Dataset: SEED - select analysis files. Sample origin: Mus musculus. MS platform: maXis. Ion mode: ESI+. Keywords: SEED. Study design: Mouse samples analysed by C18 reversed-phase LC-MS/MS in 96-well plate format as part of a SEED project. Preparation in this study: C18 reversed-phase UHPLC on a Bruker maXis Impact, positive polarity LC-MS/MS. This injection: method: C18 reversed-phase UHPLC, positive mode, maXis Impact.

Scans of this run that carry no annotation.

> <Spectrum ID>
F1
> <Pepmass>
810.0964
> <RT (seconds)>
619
|n|mass/charge|INTENSITY|
|---|---|---|
|1|87.0460|999|
|2|203.1315|420|
|3|200.1248|296|
|4|145.0880|136|
|5|261.1735|127|
|6|117.0936|122|
|7|417.2545|93|
|8|533.3423|88|
|9|319.2202|82|
|10|175.1348|78|

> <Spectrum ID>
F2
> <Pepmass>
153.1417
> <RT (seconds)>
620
|n|mass/charge|INTENSITY|
|---|---|---|
|1|153.1415|999|
|2|96.0818|112|
|3|98.0858|71|
|4|125.1106|60|
|5|111.0931|49|
|6|137.1089|26|
|7|97.0820|22|

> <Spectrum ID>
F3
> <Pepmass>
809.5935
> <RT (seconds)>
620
|n|mass/charge|INTENSITY|
|---|---|---|
|1|87.0452|999|
|2|203.1311|314|
|3|200.1247|190|
|4|261.1734|164|
|5|175.1359|123|
|6|157.1244|110|
|7|319.2222|90|
|8|145.0882|74|
|9|233.1786|73|
|10|229.1459|65|

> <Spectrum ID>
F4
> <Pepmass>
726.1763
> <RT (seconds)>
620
|n|mass/charge|INTENSITY|
|---|---|---|
|1|726.1835|999|
|2|467.3174|164|
|3|447.2972|135|
|4|438.2978|130|
|5|87.0454|119|
|6|679.4684|111|
|7|380.2499|110|
|8|409.2790|108|
|9|117.0924|107|
|10|216.9264|105|

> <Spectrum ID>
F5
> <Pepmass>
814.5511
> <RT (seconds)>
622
|n|mass/charge|INTENSITY|
|---|---|---|
|1|814.5519|999|
|2|87.0457|140|
|3|203.1306|59|
|4|812.5778|38|
|5|200.1248|33|
|6|261.1738|29|
|7|145.0889|29|
|8|229.1455|28|
|9|417.2503|23|
|10|591.3806|20|

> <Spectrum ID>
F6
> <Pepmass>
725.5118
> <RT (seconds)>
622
|n|mass/charge|INTENSITY|
|---|---|---|
|1|725.5089|999|
|2|87.0458|153|
|3|447.3010|153|
|4|679.4652|119|
|5|380.2516|101|
|6|233.1807|95|
|7|496.3395|93|
|8|226.9550|89|
|9|467.3206|89|
|10|563.3860|86|

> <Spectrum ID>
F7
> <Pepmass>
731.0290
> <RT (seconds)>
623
|n|mass/charge|INTENSITY|
|---|---|---|
|1|727.9862|999|
|2|727.4877|713|
|3|728.4927|636|
|4|157.1266|558|
|5|728.9941|228|
|6|87.0473|223|
|7|729.4847|200|
|8|710.5034|171|
|9|226.9558|167|
|10|115.0779|134|

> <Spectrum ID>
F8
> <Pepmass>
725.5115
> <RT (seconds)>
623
|n|mass/charge|INTENSITY|
|---|---|---|
|1|725.5124|999|
|2|438.2970|211|
|3|467.3188|178|
|4|87.0448|174|
|5|447.3007|169|
|6|117.0934|149|
|7|157.1261|134|
|8|621.4289|123|
|9|554.3851|123|
|10|496.3347|122|

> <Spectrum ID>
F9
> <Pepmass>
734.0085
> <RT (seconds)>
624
|n|mass/charge|INTENSITY|
|---|---|---|
|1|734.0088|999|
|2|157.1251|218|
|3|226.9547|59|
|4|710.5085|53|
|5|99.0799|44|
|6|711.0046|37|
|7|158.9690|36|
|8|371.2456|34|
|9|215.1705|29|
|10|429.2933|29|

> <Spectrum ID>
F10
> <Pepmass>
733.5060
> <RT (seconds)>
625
|n|mass/charge|INTENSITY|
|---|---|---|
|1|733.5037|999|
|2|157.1253|147|
|3|226.9548|63|
|4|99.0821|56|
|5|710.5063|48|
|6|87.0464|43|
|7|158.9635|33|
|8|215.1689|31|
|9|731.5050|22|
|10|371.2489|18|

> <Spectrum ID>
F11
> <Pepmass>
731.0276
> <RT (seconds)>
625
|n|mass/charge|INTENSITY|
|---|---|---|
|1|157.1258|999|
|2|727.4880|842|
|3|727.9908|802|
|4|728.4925|422|
|5|99.0816|353|
|6|226.9560|273|
|7|215.1685|260|
|8|728.9942|185|
|9|729.4873|169|
|10|710.4972|166|

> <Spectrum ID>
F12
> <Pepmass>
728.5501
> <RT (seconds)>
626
|n|mass/charge|INTENSITY|
|---|---|---|
|1|725.5089|999|
|2|725.8442|996|
|3|726.1797|743|
|4|726.5182|320|
|5|157.1238|212|
|6|87.0461|168|
|7|725.1647|138|
|8|216.9273|63|
|9|215.1679|59|
|10|177.1231|57|

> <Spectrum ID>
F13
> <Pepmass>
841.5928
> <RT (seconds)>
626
|n|mass/charge|INTENSITY|
|---|---|---|
|1|87.0457|999|
|2|203.1309|343|
|3|841.6015|277|
|4|117.0947|228|
|5|261.1748|185|
|6|145.0875|163|
|7|175.1378|149|
|8|200.1247|142|
|9|229.1465|139|
|10|81.0329|119|

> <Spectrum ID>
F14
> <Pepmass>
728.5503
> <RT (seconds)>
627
|n|mass/charge|INTENSITY|
|---|---|---|
|1|725.8440|999|
|2|726.1793|677|
|3|725.5089|569|
|4|726.5139|325|
|5|157.1246|224|
|6|726.8513|144|
|7|87.0453|117|
|8|725.1599|82|
|9|158.9663|70|
|10|725.9846|49|

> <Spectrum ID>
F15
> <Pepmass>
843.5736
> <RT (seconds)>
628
|n|mass/charge|INTENSITY|
|---|---|---|
|1|843.5732|999|
|2|87.0456|228|
|3|203.1317|93|
|4|200.1263|49|
|5|841.5869|47|
|6|145.0882|35|
|7|261.1753|34|
|8|841.0955|27|
|9|417.2563|24|
|10|319.2197|21|

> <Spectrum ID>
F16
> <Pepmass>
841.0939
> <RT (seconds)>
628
|n|mass/charge|INTENSITY|
|---|---|---|
|1|87.0453|999|
|2|203.1326|439|
|3|200.1239|217|
|4|261.1765|184|
|5|117.0919|166|
|6|841.1035|153|
|7|145.0866|102|
|8|204.1369|100|
|9|175.1347|93|
|10|233.1772|90|

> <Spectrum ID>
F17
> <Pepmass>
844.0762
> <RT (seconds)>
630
|n|mass/charge|INTENSITY|
|---|---|---|
|1|844.0750|999|
|2|87.0464|192|
|3|203.1309|83|
|4|841.5969|51|
|5|200.1255|44|
|6|261.1750|39|
|7|229.1478|28|
|8|841.1014|25|
|9|842.2664|24|
|10|475.2917|21|

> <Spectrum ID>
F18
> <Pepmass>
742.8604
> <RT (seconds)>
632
|n|mass/charge|INTENSITY|
|---|---|---|
|1|87.0461|999|
|2|175.1374|405|
|3|157.1270|361|
|4|226.9576|327|
|5|216.9280|293|
|6|729.1796|267|
|7|200.1272|235|
|8|371.2521|203|
|9|117.0927|187|
|10|261.1718|185|

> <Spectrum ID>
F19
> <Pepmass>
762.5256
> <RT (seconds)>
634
|n|mass/charge|INTENSITY|
|---|---|---|
|1|762.5267|999|
|2|157.1252|220|
|3|226.9559|96|
|4|99.0811|46|
|5|759.5103|45|
|6|760.5432|44|
|7|744.5114|43|
|8|215.1686|41|
|9|216.9255|37|
|10|158.9701|33|

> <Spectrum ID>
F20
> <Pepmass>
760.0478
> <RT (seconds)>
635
|n|mass/charge|INTENSITY|
|---|---|---|
|1|757.0087|999|
|2|756.5094|712|
|3|157.1248|668|
|4|757.5031|393|
|5|226.9566|309|
|6|216.9283|247|
|7|758.0173|205|
|8|215.1698|142|
|9|158.1285|135|
|10|99.0828|131|

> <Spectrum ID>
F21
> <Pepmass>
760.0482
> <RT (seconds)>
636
|n|mass/charge|INTENSITY|
|---|---|---|
|1|757.0101|999|
|2|756.5058|903|
|3|157.1257|662|
|4|757.5134|590|
|5|99.0812|283|
|6|226.9543|255|
|7|216.9256|241|
|8|115.0768|238|
|9|758.0021|238|
|10|158.9667|214|

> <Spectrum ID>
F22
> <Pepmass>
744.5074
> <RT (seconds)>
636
|n|mass/charge|INTENSITY|
|---|---|---|
|1|744.5099|999|
|2|87.0454|335|
|3|200.1250|97|
|4|145.0895|93|
|5|175.1346|80|
|6|203.1312|76|
|7|81.0317|60|
|8|233.1806|60|
|9|742.5045|59|
|10|741.5043|52|

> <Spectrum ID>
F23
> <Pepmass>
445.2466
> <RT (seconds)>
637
|n|mass/charge|INTENSITY|
|---|---|---|
|1|445.2469|999|
|2|443.3386|179|
|3|399.2414|159|
|4|184.8934|110|
|5|341.2011|93|
|6|80.9487|88|
|7|90.9777|62|
|8|107.9679|52|

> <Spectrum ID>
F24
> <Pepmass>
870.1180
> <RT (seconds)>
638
|n|mass/charge|INTENSITY|
|---|---|---|
|1|87.0450|999|
|2|203.1306|531|
|3|870.1113|263|
|4|200.1255|193|
|5|226.9561|180|
|6|117.0929|166|
|7|81.0335|164|
|8|261.1744|153|
|9|157.1239|142|
|10|229.1470|128|

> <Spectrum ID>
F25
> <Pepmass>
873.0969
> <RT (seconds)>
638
|n|mass/charge|INTENSITY|
|---|---|---|
|1|873.0953|999|
|2|87.0458|178|
|3|870.6087|66|
|4|203.1307|65|
|5|870.1094|52|
|6|200.1228|41|
|7|261.1744|34|
|8|145.0878|32|
|9|871.1186|30|
|10|81.0318|26|

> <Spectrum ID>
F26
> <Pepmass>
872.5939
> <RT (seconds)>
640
|n|mass/charge|INTENSITY|
|---|---|---|
|1|872.5936|999|
|2|87.0456|178|
|3|203.1310|115|
|4|870.1140|60|
|5|870.6110|51|
|6|200.1258|51|
|7|261.1741|42|
|8|145.0880|27|
|9|258.1667|22|
|10|417.2537|21|

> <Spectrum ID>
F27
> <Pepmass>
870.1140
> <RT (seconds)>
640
|n|mass/charge|INTENSITY|
|---|---|---|
|1|87.0458|999|
|2|203.1315|404|
|3|870.1187|274|
|4|117.0923|204|
|5|200.1248|175|
|6|229.1472|139|
|7|145.0886|135|
|8|261.1731|128|
|9|88.0488|105|
|10|319.2173|105|

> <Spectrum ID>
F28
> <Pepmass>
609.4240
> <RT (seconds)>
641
|n|mass/charge|INTENSITY|
|---|---|---|
|1|609.4233|999|
|2|87.0475|142|
|3|117.0932|111|
|4|282.2867|109|
|5|158.9639|107|
|6|200.9543|92|
|7|588.3964|91|
|8|606.4293|86|
|9|309.2755|76|
|10|206.8979|75|

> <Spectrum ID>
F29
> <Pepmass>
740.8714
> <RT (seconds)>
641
|n|mass/charge|INTENSITY|
|---|---|---|
|1|87.0465|999|
|2|117.0931|859|
|3|737.5079|566|
|4|175.1371|503|
|5|203.1323|463|
|6|467.3128|409|
|7|447.3014|383|
|8|233.1796|339|
|9|496.3421|339|
|10|738.5137|335|

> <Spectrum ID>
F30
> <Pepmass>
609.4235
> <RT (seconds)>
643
|n|mass/charge|INTENSITY|
|---|---|---|
|1|609.4247|999|
|2|87.0472|62|
|3|216.9281|55|
|4|310.3143|54|
|5|607.9203|54|
|6|158.9670|52|
|7|117.0919|42|
|8|200.9561|42|
|9|389.2560|42|
|10|525.3546|39|

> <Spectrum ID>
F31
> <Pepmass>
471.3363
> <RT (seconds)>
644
|n|mass/charge|INTENSITY|
|---|---|---|
|1|471.3360|999|

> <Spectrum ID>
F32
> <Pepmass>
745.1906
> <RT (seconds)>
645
|n|mass/charge|INTENSITY|
|---|---|---|
|1|745.1898|999|
|2|87.0460|176|
|3|447.3021|96|
|4|226.9557|82|
|5|200.1252|73|
|6|175.1348|69|
|7|186.1296|69|
|8|99.0832|69|
|9|117.0940|64|
|10|496.3386|63|

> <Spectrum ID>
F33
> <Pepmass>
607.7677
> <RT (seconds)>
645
|n|mass/charge|INTENSITY|
|---|---|---|
|1|605.4282|999|
|2|604.4202|824|
|3|505.3502|798|
|4|117.0923|747|
|5|87.0444|705|
|6|226.9554|582|
|7|563.3893|561|
|8|216.9243|489|
|9|496.3398|463|
|10|389.2606|433|

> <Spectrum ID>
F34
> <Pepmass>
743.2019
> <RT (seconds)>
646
|n|mass/charge|INTENSITY|
|---|---|---|
|1|87.0457|999|
|2|186.1271|456|
|3|117.0926|449|
|4|438.2979|446|
|5|409.2752|418|
|6|200.1247|392|
|7|175.1362|371|
|8|741.5041|337|
|9|679.4767|296|
|10|737.5158|293|

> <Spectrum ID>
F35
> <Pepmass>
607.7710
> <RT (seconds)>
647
|n|mass/charge|INTENSITY|
|---|---|---|
|1|605.4228|999|
|2|604.4274|718|
|3|216.9248|703|
|4|447.2990|625|
|5|158.9680|448|
|6|87.0456|433|
|7|80.9482|418|
|8|117.0937|411|
|9|90.9794|392|
|10|505.3338|366|

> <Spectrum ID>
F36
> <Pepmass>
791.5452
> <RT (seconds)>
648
|n|mass/charge|INTENSITY|
|---|---|---|
|1|791.5458|999|
|2|157.1263|129|
|3|226.9556|72|
|4|216.9260|72|
|5|744.8557|44|
|6|87.0451|41|
|7|81.0327|38|
|8|789.0602|37|
|9|215.1673|33|
|10|206.1449|32|

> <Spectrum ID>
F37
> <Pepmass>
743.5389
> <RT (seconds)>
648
|n|mass/charge|INTENSITY|
|---|---|---|
|1|87.0450|999|
|2|679.4683|464|
|3|117.0936|448|
|4|313.2011|391|
|5|438.7987|391|
|6|621.4337|380|
|7|203.1306|367|
|8|409.2743|363|
|9|467.3206|361|
|10|496.8384|343|

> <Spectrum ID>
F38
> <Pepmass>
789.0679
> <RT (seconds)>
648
|n|mass/charge|INTENSITY|
|---|---|---|
|1|785.5312|999|
|2|157.1248|983|
|3|786.0322|939|
|4|786.5305|759|
|5|787.0328|381|
|6|226.9539|323|
|7|216.9229|300|
|8|99.0816|205|
|9|115.0782|193|
|10|215.1702|182|

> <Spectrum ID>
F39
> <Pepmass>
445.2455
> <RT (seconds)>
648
|n|mass/charge|INTENSITY|
|---|---|---|
|1|445.2489|999|
|2|399.2371|183|
|3|443.3405|138|
|4|82.9465|57|
|5|341.1962|49|
|6|158.9665|48|
|7|353.2387|48|

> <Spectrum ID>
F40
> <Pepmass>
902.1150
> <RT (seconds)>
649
|n|mass/charge|INTENSITY|
|---|---|---|
|1|902.1147|999|
|2|87.0458|155|
|3|203.1295|78|
|4|899.6401|58|
|5|226.9533|51|
|6|200.1226|47|
|7|261.1709|45|
|8|899.1404|36|
|9|117.0930|33|
|10|145.0882|31|

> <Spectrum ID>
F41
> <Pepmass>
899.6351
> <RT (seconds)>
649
|n|mass/charge|INTENSITY|
|---|---|---|
|1|87.0453|999|
|2|203.1308|366|
|3|200.1235|230|
|4|899.6301|189|
|5|145.0876|181|
|6|226.9516|170|
|7|117.0917|157|
|8|319.2178|153|
|9|175.1360|133|
|10|229.1476|118|

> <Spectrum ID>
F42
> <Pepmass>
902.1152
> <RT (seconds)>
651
|n|mass/charge|INTENSITY|
|---|---|---|
|1|902.1138|999|
|2|87.0453|172|
|3|203.1305|75|
|4|200.1242|59|
|5|899.6324|55|
|6|226.9530|50|
|7|900.1390|41|
|8|261.1718|29|
|9|229.1469|25|
|10|309.2865|23|

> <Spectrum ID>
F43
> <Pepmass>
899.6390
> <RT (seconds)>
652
|n|mass/charge|INTENSITY|
|---|---|---|
|1|87.0455|999|
|2|203.1302|314|
|3|200.1249|232|
|4|899.6439|210|
|5|226.9548|165|
|6|261.1725|144|
|7|229.1432|134|
|8|145.0877|131|
|9|258.1683|112|
|10|117.0938|104|

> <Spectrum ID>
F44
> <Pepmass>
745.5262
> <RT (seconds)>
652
|n|mass/charge|INTENSITY|
|---|---|---|
|1|745.5268|999|
|2|409.2722|138|
|3|737.5172|126|
|4|496.3413|118|
|5|216.9257|85|
|6|467.3175|75|
|7|87.0447|74|
|8|117.0924|67|
|9|467.8177|67|
|10|389.2591|66|

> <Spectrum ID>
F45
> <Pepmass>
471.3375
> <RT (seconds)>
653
|n|mass/charge|INTENSITY|
|---|---|---|
|1|471.3376|999|

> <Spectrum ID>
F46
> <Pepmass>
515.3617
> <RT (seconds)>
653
|n|mass/charge|INTENSITY|
|---|---|---|
|1|515.3633|999|
|2|158.9663|133|
|3|226.9570|79|
|4|513.3536|74|
|5|184.8895|58|
|6|242.8510|53|
|7|80.9469|43|

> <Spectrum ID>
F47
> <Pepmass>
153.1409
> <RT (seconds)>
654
|n|mass/charge|INTENSITY|
|---|---|---|
|1|153.1411|999|
|2|96.0823|102|
|3|125.1092|70|
|4|111.0918|31|
|5|98.0844|30|

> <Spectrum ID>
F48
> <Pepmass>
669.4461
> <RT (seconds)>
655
|n|mass/charge|INTENSITY|
|---|---|---|
|1|669.4409|999|
|2|226.9533|413|
|3|158.9667|393|
|4|667.1156|146|
|5|90.9792|125|
|6|87.0468|121|
|7|646.9328|78|
|8|666.7834|72|
|9|667.4241|63|
|10|667.7760|54|

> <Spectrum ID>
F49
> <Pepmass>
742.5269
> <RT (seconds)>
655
|n|mass/charge|INTENSITY|
|---|---|---|
|1|447.3008|999|
|2|438.2938|731|
|3|525.3586|696|
|4|679.4706|689|
|5|467.3148|686|
|6|496.3329|672|
|7|216.9249|651|
|8|621.4304|609|
|9|175.1366|602|
|10|737.5140|588|

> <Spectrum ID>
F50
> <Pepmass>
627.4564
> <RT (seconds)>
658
|n|mass/charge|INTENSITY|
|---|---|---|
|1|226.9547|999|
|2|158.9680|578|
|3|216.9249|360|
|4|438.2952|356|
|5|90.9791|352|
|6|447.2970|318|
|7|625.3156|222|
|8|389.2556|199|
|9|175.1379|179|
|10|380.2530|179|

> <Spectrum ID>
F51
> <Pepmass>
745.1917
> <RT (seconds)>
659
|n|mass/charge|INTENSITY|
|---|---|---|
|1|745.1915|999|
|2|679.4732|84|
|3|438.2986|70|
|4|409.2773|66|
|5|117.0917|65|
|6|737.5158|62|
|7|447.3021|61|
|8|87.0460|56|
|9|216.9274|56|
|10|742.0012|51|

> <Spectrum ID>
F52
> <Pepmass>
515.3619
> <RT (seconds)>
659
|n|mass/charge|INTENSITY|
|---|---|---|
|1|515.3619|999|
|2|513.4111|82|
|3|158.9669|76|
|4|226.9568|75|
|5|90.9768|69|
|6|216.9249|63|
|7|243.9410|54|
|8|107.9679|48|
|9|184.8880|47|
|10|312.8383|45|

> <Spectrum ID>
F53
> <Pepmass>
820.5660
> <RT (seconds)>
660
|n|mass/charge|INTENSITY|
|---|---|---|
|1|820.5677|999|
|2|157.1244|109|
|3|216.9269|80|
|4|226.9554|57|
|5|99.0818|54|
|6|817.2122|45|
|7|818.5782|34|
|8|87.0444|32|
|9|117.0932|31|
|10|817.5318|29|

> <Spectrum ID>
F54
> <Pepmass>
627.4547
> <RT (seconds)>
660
|n|mass/charge|INTENSITY|
|---|---|---|
|1|226.9525|999|
|2|158.9668|671|
|3|90.9773|510|
|4|216.9241|482|
|5|621.4335|475|
|6|389.2556|342|
|7|447.2925|321|
|8|625.4041|321|
|9|467.3217|292|
|10|563.3867|276|

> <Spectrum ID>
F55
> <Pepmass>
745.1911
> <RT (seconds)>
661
|n|mass/charge|INTENSITY|
|---|---|---|
|1|745.1912|999|
|2|409.2726|108|
|3|380.2509|90|
|4|496.3333|88|
|5|87.0454|83|
|6|447.3006|79|
|7|409.7769|73|
|8|186.1262|71|
|9|117.0916|67|
|10|467.3193|64|

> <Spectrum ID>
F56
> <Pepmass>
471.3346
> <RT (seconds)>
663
|n|mass/charge|INTENSITY|
|---|---|---|
|1|471.3363|999|
|2|80.9478|46|

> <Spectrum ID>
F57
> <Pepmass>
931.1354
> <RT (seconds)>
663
|n|mass/charge|INTENSITY|
|---|---|---|
|1|931.1370|999|
|2|87.0454|166|
|3|203.1310|63|
|4|928.1595|59|
|5|309.2804|58|
|6|928.6481|42|
|7|200.1231|40|
|8|261.1734|34|
|9|226.9559|32|
|10|929.1658|31|

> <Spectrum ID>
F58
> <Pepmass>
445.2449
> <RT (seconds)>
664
|n|mass/charge|INTENSITY|
|---|---|---|
|1|445.2463|999|
|2|443.3425|246|
|3|399.2420|181|
|4|90.9774|163|
|5|443.3050|133|
|6|158.9668|106|
|7|400.2418|87|
|8|107.9689|86|
|9|216.9230|82|
|10|199.0765|51|

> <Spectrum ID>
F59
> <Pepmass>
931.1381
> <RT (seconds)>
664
|n|mass/charge|INTENSITY|
|---|---|---|
|1|931.1357|999|
|2|87.0454|218|
|3|203.1309|90|
|4|928.6452|75|
|5|309.2880|74|
|6|928.1763|61|
|7|229.1445|49|
|8|226.9544|40|
|9|929.1673|39|
|10|145.0899|35|

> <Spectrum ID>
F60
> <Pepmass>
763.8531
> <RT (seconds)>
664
|n|mass/charge|INTENSITY|
|---|---|---|
|1|763.8567|999|
|2|226.9528|265|
|3|87.0455|239|
|4|158.9666|107|
|5|744.8571|101|
|6|745.1938|85|
|7|203.1284|77|
|8|216.9263|70|
|9|218.9269|58|
|10|200.1268|55|

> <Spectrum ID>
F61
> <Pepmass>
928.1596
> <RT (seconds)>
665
|n|mass/charge|INTENSITY|
|---|---|---|
|1|87.0460|999|
|2|200.1243|527|
|3|928.1561|341|
|4|203.1312|322|
|5|229.1444|244|
|6|226.9551|222|
|7|309.2809|196|
|8|117.0935|188|
|9|925.9786|185|
|10|157.1244|178|

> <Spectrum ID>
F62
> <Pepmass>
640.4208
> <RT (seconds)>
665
|n|mass/charge|INTENSITY|
|---|---|---|
|1|640.4182|999|
|2|637.4269|230|
|3|638.1047|133|
|4|87.0461|120|
|5|637.7650|120|
|6|216.9260|115|
|7|638.4281|108|
|8|158.9672|98|
|9|311.2937|64|
|10|638.7547|61|

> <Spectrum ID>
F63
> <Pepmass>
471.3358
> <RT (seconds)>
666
|n|mass/charge|INTENSITY|
|---|---|---|
|1|471.3365|999|

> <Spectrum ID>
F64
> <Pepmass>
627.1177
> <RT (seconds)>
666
|n|mass/charge|INTENSITY|
|---|---|---|
|1|226.9545|999|
|2|158.9662|542|
|3|216.9265|410|
|4|90.9787|274|
|5|162.9999|176|
|6|625.3021|172|
|7|624.0367|144|
|8|218.9228|138|
|9|625.4210|129|
|10|389.2545|113|

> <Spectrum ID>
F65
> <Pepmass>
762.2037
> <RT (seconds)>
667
|n|mass/charge|INTENSITY|
|---|---|---|
|1|87.0453|999|
|2|226.9545|783|
|3|117.0934|603|
|4|158.9668|561|
|5|216.9259|440|
|6|200.1245|326|
|7|203.1270|303|
|8|352.9064|299|
|9|175.1360|243|
|10|745.2117|226|

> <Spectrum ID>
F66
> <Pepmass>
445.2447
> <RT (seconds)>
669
|n|mass/charge|INTENSITY|
|---|---|---|
|1|445.2465|999|
|2|399.2424|189|
|3|443.3422|177|
|4|443.3036|124|
|5|90.9771|102|
|6|184.8937|53|
|7|158.9655|52|
|8|400.2528|48|

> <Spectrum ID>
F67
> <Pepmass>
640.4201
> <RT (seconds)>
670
|n|mass/charge|INTENSITY|
|---|---|---|
|1|640.4200|999|
|2|226.9556|134|
|3|87.0463|98|
|4|638.4330|80|
|5|158.9661|80|
|6|617.4042|75|
|7|283.2627|70|
|8|637.4314|69|
|9|638.1008|61|
|10|216.9259|59|

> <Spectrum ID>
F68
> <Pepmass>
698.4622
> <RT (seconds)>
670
|n|mass/charge|INTENSITY|
|---|---|---|
|1|698.4632|999|
|2|226.9541|406|
|3|158.9666|404|
|4|87.0458|132|
|5|90.9788|130|
|6|131.0344|75|
|7|695.4786|67|
|8|634.4579|63|
|9|669.4437|54|

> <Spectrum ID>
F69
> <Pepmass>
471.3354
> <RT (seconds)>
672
|n|mass/charge|INTENSITY|
|---|---|---|
|1|471.3363|999|
|2|469.3274|74|
|3|90.9779|53|

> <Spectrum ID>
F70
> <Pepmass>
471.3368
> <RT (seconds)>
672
|n|mass/charge|INTENSITY|
|---|---|---|
|1|471.3339|999|
|2|216.9264|53|

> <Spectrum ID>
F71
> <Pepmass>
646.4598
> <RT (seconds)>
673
|n|mass/charge|INTENSITY|
|---|---|---|
|1|226.9537|999|
|2|175.1349|923|
|3|409.2737|923|
|4|447.2998|853|
|5|505.3368|756|
|6|216.9255|740|
|7|87.0454|604|
|8|117.0911|599|
|9|90.9767|583|
|10|643.4738|545|

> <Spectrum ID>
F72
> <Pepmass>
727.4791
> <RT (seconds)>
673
|n|mass/charge|INTENSITY|
|---|---|---|
|1|727.4816|999|
|2|216.9254|329|
|3|226.9570|254|
|4|725.1613|225|
|5|725.5012|203|
|6|724.8232|202|
|7|158.9677|192|
|8|218.9227|192|
|9|87.0467|150|
|10|725.8420|116|

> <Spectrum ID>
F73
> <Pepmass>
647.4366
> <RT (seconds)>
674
|n|mass/charge|INTENSITY|
|---|---|---|
|1|647.4365|999|
|2|158.9670|94|
|3|447.2956|66|
|4|175.1330|53|
|5|117.0925|53|
|6|563.3953|53|
|7|216.9254|52|
|8|226.9539|52|
|9|87.0450|49|
|10|632.4284|47|

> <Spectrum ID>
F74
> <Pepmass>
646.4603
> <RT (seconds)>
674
|n|mass/charge|INTENSITY|
|---|---|---|
|1|87.0445|999|
|2|216.9266|869|
|3|380.2518|754|
|4|226.9565|693|
|5|467.3159|635|
|6|438.2977|620|
|7|563.3777|563|
|8|371.2382|540|
|9|447.3028|540|
|10|467.8143|517|

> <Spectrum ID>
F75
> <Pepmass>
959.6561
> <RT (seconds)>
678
|n|mass/charge|INTENSITY|
|---|---|---|
|1|959.6534|999|
|2|309.2839|295|
|3|87.0458|180|
|4|957.6765|157|
|5|958.0062|95|
|6|310.2852|93|
|7|957.1724|85|
|8|226.9556|73|
|9|203.1307|72|
|10|955.6577|55|

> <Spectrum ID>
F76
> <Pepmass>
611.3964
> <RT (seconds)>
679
|n|mass/charge|INTENSITY|
|---|---|---|
|1|611.3949|999|
|2|87.0459|140|
|3|226.9546|91|
|4|200.9554|77|
|5|158.9662|72|
|6|309.2856|63|
|7|203.1330|57|
|8|90.9752|49|
|9|609.4268|45|

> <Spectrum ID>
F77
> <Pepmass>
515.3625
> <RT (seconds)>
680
|n|mass/charge|INTENSITY|
|---|---|---|
|1|515.3614|999|
|2|90.9776|98|
|3|158.9677|89|
|4|107.9652|45|
|5|513.2657|40|
|6|184.8878|38|
|7|469.3149|38|
|8|513.4169|38|

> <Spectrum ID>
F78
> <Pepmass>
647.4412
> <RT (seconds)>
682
|n|mass/charge|INTENSITY|
|---|---|---|
|1|158.9659|999|
|2|226.9554|927|
|3|505.3354|727|
|4|563.3889|548|
|5|447.2956|526|
|6|645.5045|486|
|7|87.0444|464|
|8|611.3879|464|
|9|218.9210|437|
|10|186.1239|419|

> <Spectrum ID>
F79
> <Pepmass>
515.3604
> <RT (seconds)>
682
|n|mass/charge|INTENSITY|
|---|---|---|
|1|515.3584|999|
|2|158.9649|111|
|3|226.9513|73|
|4|90.9778|67|
|5|107.9674|41|
|6|82.9474|41|
|7|174.9421|40|

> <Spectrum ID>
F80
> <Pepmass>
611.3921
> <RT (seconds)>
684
|n|mass/charge|INTENSITY|
|---|---|---|
|1|611.3970|999|
|2|200.9553|92|
|3|226.9537|85|
|4|87.0447|83|
|5|588.3929|83|
|6|609.0668|65|
|7|306.8958|64|
|8|158.9663|60|

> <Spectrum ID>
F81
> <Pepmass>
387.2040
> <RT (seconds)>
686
|n|mass/charge|INTENSITY|
|---|---|---|
|1|387.2029|999|
|2|341.1965|306|
|3|385.2612|287|
|4|184.8926|76|
|5|90.9777|63|

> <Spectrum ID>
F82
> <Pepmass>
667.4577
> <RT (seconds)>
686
|n|mass/charge|INTENSITY|
|---|---|---|
|1|667.4581|999|
|2|226.9537|656|
|3|158.9663|416|
|4|87.0448|195|
|5|90.9775|82|
|6|233.1758|70|
|7|227.9574|66|
|8|261.1780|58|
|9|115.0777|57|
|10|331.2178|55|

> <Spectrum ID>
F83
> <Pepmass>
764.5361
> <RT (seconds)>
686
|n|mass/charge|INTENSITY|
|---|---|---|
|1|764.5343|999|
|2|226.9546|192|
|3|763.0254|139|
|4|762.5168|138|
|5|496.3332|136|
|6|87.0459|106|
|7|158.9672|84|
|8|727.9900|63|
|9|90.9785|62|
|10|583.3992|61|

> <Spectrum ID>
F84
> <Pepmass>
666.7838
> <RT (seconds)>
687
|n|mass/charge|INTENSITY|
|---|---|---|
|1|666.7784|999|
|2|226.9535|634|
|3|158.9674|252|
|4|87.0443|145|
|5|90.9775|83|
|6|117.0920|68|
|7|203.1288|65|
|8|175.1357|52|
|9|229.1463|49|
|10|646.9421|40|

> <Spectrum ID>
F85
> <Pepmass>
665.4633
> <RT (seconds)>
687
|n|mass/charge|INTENSITY|
|---|---|---|
|1|226.9545|999|
|2|158.9645|520|
|3|87.0454|429|
|4|362.9317|113|
|5|117.0934|106|
|6|663.4293|101|
|7|203.1341|97|
|8|90.9761|96|
|9|646.4387|84|
|10|115.0777|80|

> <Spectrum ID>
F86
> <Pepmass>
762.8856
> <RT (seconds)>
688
|n|mass/charge|INTENSITY|
|---|---|---|
|1|226.9542|999|
|2|467.3137|541|
|3|496.3306|438|
|4|389.2570|432|
|5|216.9252|400|
|6|117.0923|378|
|7|158.9663|370|
|8|409.2679|351|
|9|87.0457|308|
|10|525.8489|282|

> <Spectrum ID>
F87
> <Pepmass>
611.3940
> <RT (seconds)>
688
|n|mass/charge|INTENSITY|
|---|---|---|
|1|611.3948|999|
|2|200.9509|102|
|3|87.0457|90|
|4|158.9594|73|
|5|226.9536|73|
|6|609.4025|70|
|7|588.3996|61|

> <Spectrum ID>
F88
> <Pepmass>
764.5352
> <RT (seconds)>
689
|n|mass/charge|INTENSITY|
|---|---|---|
|1|764.5334|999|
|2|226.9551|220|
|3|763.0207|100|
|4|158.9670|90|
|5|380.2526|77|
|6|762.5285|62|
|7|438.7921|57|
|8|409.2746|54|
|9|525.3561|54|
|10|496.3362|49|

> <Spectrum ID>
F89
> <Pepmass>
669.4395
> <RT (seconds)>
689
|n|mass/charge|INTENSITY|
|---|---|---|
|1|667.1143|999|
|2|667.4525|917|
|3|667.7927|711|
|4|666.7797|708|
|5|669.4383|286|
|6|226.9534|270|
|7|158.9650|116|
|8|87.0450|40|
|9|651.7747|31|

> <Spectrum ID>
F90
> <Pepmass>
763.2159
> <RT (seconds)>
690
|n|mass/charge|INTENSITY|
|---|---|---|
|1|226.9526|999|
|2|216.9242|354|
|3|158.9648|333|
|4|438.2926|325|
|5|87.0452|321|
|6|467.3151|245|
|7|117.0922|241|
|8|380.2471|235|
|9|175.1339|223|
|10|496.3391|208|

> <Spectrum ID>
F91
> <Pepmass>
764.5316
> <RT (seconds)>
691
|n|mass/charge|INTENSITY|
|---|---|---|
|1|764.5336|999|
|2|226.9539|194|
|3|447.2975|79|
|4|762.5134|73|
|5|737.5056|73|
|6|117.0933|71|
|7|438.2921|63|
|8|409.2670|56|
|9|496.3299|50|
|10|583.3948|46|

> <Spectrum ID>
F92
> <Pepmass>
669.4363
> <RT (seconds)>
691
|n|mass/charge|INTENSITY|
|---|---|---|
|1|667.4548|999|
|2|667.1138|926|
|3|667.7953|919|
|4|666.7756|700|
|5|669.4354|241|
|6|226.9526|203|
|7|158.9655|101|
|8|87.0461|77|
|9|651.7805|37|

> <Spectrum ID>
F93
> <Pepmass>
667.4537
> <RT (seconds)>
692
|n|mass/charge|INTENSITY|
|---|---|---|
|1|667.4570|999|
|2|226.9548|206|
|3|87.0442|98|
|4|158.9662|83|
|5|90.9769|52|
|6|117.0919|45|
|7|651.7853|33|
|8|447.3008|32|
|9|651.4475|29|
|10|438.2950|26|

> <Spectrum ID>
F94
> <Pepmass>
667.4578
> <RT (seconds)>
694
|n|mass/charge|INTENSITY|
|---|---|---|
|1|667.4585|999|
|2|226.9538|170|
|3|158.9652|87|
|4|87.0455|80|
|5|438.2912|35|
|6|447.2959|33|
|7|621.4265|33|
|8|81.0321|27|
|9|90.9776|27|
|10|467.3154|24|

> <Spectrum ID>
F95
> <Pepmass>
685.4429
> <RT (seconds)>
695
|n|mass/charge|INTENSITY|
|---|---|---|
|1|685.4421|999|
|2|226.9554|44|
|3|683.4509|43|
|4|667.4608|37|
|5|90.9763|34|
|6|158.9648|34|
|7|216.9209|23|
|8|553.3453|20|
|9|667.8008|20|
|10|243.9379|18|

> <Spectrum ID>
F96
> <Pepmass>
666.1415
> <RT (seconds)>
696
|n|mass/charge|INTENSITY|
|---|---|---|
|1|226.9542|999|
|2|158.9653|429|
|3|495.2687|294|
|4|87.0455|284|
|5|551.3326|239|
|6|409.2721|177|
|7|439.2066|166|
|8|371.2489|152|
|9|608.3937|143|
|10|496.3318|141|

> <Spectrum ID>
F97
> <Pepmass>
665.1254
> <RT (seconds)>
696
|n|mass/charge|INTENSITY|
|---|---|---|
|1|226.9530|999|
|2|495.2689|601|
|3|158.9655|581|
|4|87.0439|346|
|5|551.3313|245|
|6|607.4002|213|
|7|467.3146|203|
|8|621.4246|196|
|9|563.3804|193|
|10|438.2926|186|

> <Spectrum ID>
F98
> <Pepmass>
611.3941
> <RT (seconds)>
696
|n|mass/charge|INTENSITY|
|---|---|---|
|1|611.3992|999|
|2|87.0439|149|
|3|226.9547|112|
|4|90.9757|77|
|5|158.9657|77|
|6|200.9558|74|

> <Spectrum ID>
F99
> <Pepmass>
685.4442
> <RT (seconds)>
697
|n|mass/charge|INTENSITY|
|---|---|---|
|1|685.4437|999|
|2|667.4628|121|
|3|226.9546|68|
|4|683.4523|62|
|5|216.9253|49|
|6|158.9640|42|
|7|667.8001|30|
|8|133.0861|24|
|9|90.9755|24|
|10|667.1176|23|

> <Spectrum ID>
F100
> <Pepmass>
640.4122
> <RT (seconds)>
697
|n|mass/charge|INTENSITY|
|---|---|---|
|1|640.4164|999|
|2|87.0471|101|
|3|216.9261|69|
|4|90.9767|51|
|5|107.9676|50|
|6|617.9193|50|
|7|637.4249|49|
|8|226.9529|44|

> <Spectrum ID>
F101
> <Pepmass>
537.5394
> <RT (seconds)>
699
|n|mass/charge|INTENSITY|
|---|---|---|
|1|282.2815|999|
|2|283.2847|242|
|3|299.3074|240|
|4|281.2961|149|
|5|300.3138|47|
|6|537.5413|39|

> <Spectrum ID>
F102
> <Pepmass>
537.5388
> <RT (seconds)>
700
|n|mass/charge|INTENSITY|
|---|---|---|
|1|282.2814|999|
|2|299.3084|227|
|3|283.2853|199|
|4|281.2967|146|
|5|300.3115|49|
|6|537.5402|33|

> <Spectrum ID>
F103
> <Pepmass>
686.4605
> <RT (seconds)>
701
|n|mass/charge|INTENSITY|
|---|---|---|
|1|686.4617|999|
|2|226.9538|106|
|3|87.0458|88|
|4|683.4470|86|
|5|667.4532|68|
|6|216.9218|58|
|7|671.1163|50|
|8|667.7870|36|
|9|117.0930|32|
|10|668.4642|31|

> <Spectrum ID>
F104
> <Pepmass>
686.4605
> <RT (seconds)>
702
|n|mass/charge|INTENSITY|
|---|---|---|
|1|686.4611|999|
|2|87.0443|87|
|3|667.7978|58|
|4|158.9652|51|
|5|683.4561|47|
|6|216.9260|40|
|7|671.1172|36|
|8|670.7831|34|
|9|203.1297|34|
|10|226.9514|31|

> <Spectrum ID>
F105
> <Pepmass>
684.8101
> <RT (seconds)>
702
|n|mass/charge|INTENSITY|
|---|---|---|
|1|87.0451|999|
|2|226.9523|698|
|3|200.1230|634|
|4|670.7925|589|
|5|203.1314|560|
|6|117.0911|551|
|7|158.9619|512|
|8|671.1276|500|
|9|216.9251|420|
|10|88.0497|413|

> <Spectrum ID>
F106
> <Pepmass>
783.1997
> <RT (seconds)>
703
|n|mass/charge|INTENSITY|
|---|---|---|
|1|783.1974|999|
|2|226.9543|161|
|3|87.0447|142|
|4|200.1231|95|
|5|764.1963|82|
|6|203.1301|66|
|7|764.5464|58|
|8|145.0856|57|
|9|764.8611|56|
|10|780.5388|55|

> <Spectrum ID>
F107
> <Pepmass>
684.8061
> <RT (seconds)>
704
|n|mass/charge|INTENSITY|
|---|---|---|
|1|87.0447|999|
|2|226.9496|507|
|3|671.1280|358|
|4|203.1297|306|
|5|216.9228|253|
|6|475.2845|238|
|7|671.4588|214|
|8|158.9642|196|
|9|670.7877|193|
|10|81.0330|181|

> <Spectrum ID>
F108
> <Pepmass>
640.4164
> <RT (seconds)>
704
|n|mass/charge|INTENSITY|
|---|---|---|
|1|640.4155|999|
|2|87.0443|74|
|3|226.9499|64|
|4|617.9087|55|
|5|158.9655|52|
|6|617.4147|52|
|7|311.2947|45|

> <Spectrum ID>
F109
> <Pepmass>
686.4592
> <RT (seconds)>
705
|n|mass/charge|INTENSITY|
|---|---|---|
|1|686.4601|999|
|2|87.0453|145|
|3|670.7980|40|
|4|226.9547|39|
|5|671.1257|33|
|6|200.1242|32|
|7|203.1298|30|
|8|229.1429|24|
|9|655.9510|20|
|10|145.0854|20|

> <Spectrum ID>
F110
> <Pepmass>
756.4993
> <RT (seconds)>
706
|n|mass/charge|INTENSITY|
|---|---|---|
|1|756.4985|999|
|2|226.9529|244|
|3|216.9249|177|
|4|87.0450|160|
|5|158.9655|86|
|6|157.1253|55|
|7|309.2894|53|

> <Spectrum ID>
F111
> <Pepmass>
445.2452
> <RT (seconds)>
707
|n|mass/charge|INTENSITY|
|---|---|---|
|1|445.2434|999|
|2|399.2368|242|
|3|443.3375|102|
|4|158.9646|84|
|5|400.2422|79|
|6|341.1986|72|
|7|443.3102|72|
|8|90.9766|56|

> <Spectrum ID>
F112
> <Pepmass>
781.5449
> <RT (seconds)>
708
|n|mass/charge|INTENSITY|
|---|---|---|
|1|87.0454|999|
|2|226.9547|768|
|3|779.5231|622|
|4|203.1277|591|
|5|261.1740|401|
|6|475.2815|305|
|7|759.5050|288|
|8|767.5295|278|
|9|145.0873|236|
|10|175.1345|231|

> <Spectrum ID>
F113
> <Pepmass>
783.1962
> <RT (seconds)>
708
|n|mass/charge|INTENSITY|
|---|---|---|
|1|783.1989|999|
|2|87.0452|160|
|3|226.9530|138|
|4|764.1890|76|
|5|764.5389|73|
|6|200.1220|69|
|7|158.9639|58|
|8|781.0309|52|
|9|145.0859|52|
|10|779.5113|51|

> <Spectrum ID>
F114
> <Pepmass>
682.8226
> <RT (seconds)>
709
|n|mass/charge|INTENSITY|
|---|---|---|
|1|87.0450|999|
|2|203.1295|452|
|3|226.9516|349|
|4|671.1161|304|
|5|467.3165|300|
|6|679.4713|299|
|7|417.2498|295|
|8|158.9671|292|
|9|216.9221|240|
|10|680.4448|227|

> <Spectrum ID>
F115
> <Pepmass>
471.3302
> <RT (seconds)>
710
|n|mass/charge|INTENSITY|
|---|---|---|
|1|471.3318|999|
|2|469.3188|70|
|3|309.2773|46|

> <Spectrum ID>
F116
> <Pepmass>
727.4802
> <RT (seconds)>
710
|n|mass/charge|INTENSITY|
|---|---|---|
|1|727.4764|999|
|2|725.1570|388|
|3|226.9525|358|
|4|725.4813|272|
|5|724.8184|236|
|6|725.8234|170|
|7|216.9255|153|
|8|87.0444|146|
|9|686.4348|104|
|10|158.9632|84|

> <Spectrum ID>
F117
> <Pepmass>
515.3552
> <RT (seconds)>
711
|n|mass/charge|INTENSITY|
|---|---|---|
|1|515.3576|999|
|2|90.9763|107|
|3|158.9650|96|
|4|107.9667|82|
|5|226.9549|74|
|6|469.3160|62|
|7|513.3658|47|
|8|243.9434|43|

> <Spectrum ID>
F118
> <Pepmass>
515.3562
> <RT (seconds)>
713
|n|mass/charge|INTENSITY|
|---|---|---|
|1|515.3584|999|
|2|158.9653|119|
|3|226.9519|108|
|4|90.9772|57|
|5|469.3195|52|
|6|107.9691|52|
|7|513.3788|41|
|8|513.3379|39|
